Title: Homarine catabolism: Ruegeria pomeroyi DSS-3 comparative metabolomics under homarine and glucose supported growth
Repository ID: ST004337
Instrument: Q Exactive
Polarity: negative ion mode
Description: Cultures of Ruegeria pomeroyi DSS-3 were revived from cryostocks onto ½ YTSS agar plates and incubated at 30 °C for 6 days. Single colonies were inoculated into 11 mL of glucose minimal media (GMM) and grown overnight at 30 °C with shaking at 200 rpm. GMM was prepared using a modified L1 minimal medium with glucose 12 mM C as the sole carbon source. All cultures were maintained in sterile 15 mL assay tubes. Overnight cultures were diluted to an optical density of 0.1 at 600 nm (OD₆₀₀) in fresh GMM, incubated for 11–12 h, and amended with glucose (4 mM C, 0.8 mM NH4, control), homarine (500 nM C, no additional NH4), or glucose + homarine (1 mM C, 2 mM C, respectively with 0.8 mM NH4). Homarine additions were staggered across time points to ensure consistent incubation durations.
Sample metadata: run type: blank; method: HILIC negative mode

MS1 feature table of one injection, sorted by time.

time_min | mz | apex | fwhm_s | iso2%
23.80 | 244.084 | 1.4e5 | 90 | -
23.80 | 172.970 | 1.1e5 | 41 | -
23.80 | 234.099 | 1.1e5 | 30 | -
23.80 | 67.001 | 1.0e5 | 7 | -
23.80 | 241.084 | 8.6e4 | 35 | -
23.80 | 141.049 | 7.7e4 | 8 | -
23.81 | 76.990 | 1.7e5 | 65 | -
23.81 | 172.051 | 1.6e5 | 25 | -
23.81 | 94.040 | 1.5e5 | 26 | -
23.81 | 117.029 | 1.3e5 | 18 | -
23.81 | 181.061 | 8.3e4 | 17 | -
23.83 | 144.056 | 2.8e5 | 88 | -
23.83 | 180.077 | 2.6e5 | 92 | -
23.83 | 217.073 | 2.5e5 | 92 | -
23.83 | 232.084 | 2.1e5 | 44 | -
23.83 | 220.084 | 1.9e5 | 46 | -
23.83 | 207.088 | 1.9e5 | 47 | -
23.83 | 165.077 | 1.7e5 | 23 | -
23.83 | 199.062 | 1.7e5 | 32 | -
23.83 | 151.014 | 1.6e5 | 33 | -
23.83 | 135.038 | 1.5e5 | 23 | -
23.83 | 219.052 | 1.4e5 | 60 | -
23.83 | 161.082 | 1.1e5 | 20 | -
23.83 | 224.067 | 9.1e4 | 15 | -
23.83 | 104.034 | 7.8e4 | 4 | -
23.83 | 111.038 | 7.0e4 | 16 | -
23.83 | 173.056 | 6.3e4 | 13 | -
23.84 | 188.057 | 2.4e5 | 69 | -
23.84 | 174.066 | 2.4e5 | 52 | -
23.84 | 181.072 | 2.1e5 | 22 | -
23.84 | 153.066 | 1.7e5 | 32 | -
23.84 | 235.083 | 1.6e5 | 21 | -
23.84 | 142.040 | 1.5e5 | 80 | -
23.84 | 192.077 | 1.4e5 | 27 | -
23.84 | 174.041 | 1.2e5 | 23 | -
23.84 | 139.061 | 1.2e5 | 19 | -
23.84 | 227.057 | 9.8e4 | 18 | -
23.84 | 251.078 | 8.6e4 | 8 | -
23.84 | 134.960 | 6.4e4 | 12 | -
23.86 | 106.016 | 1.5e5 | 7 | -
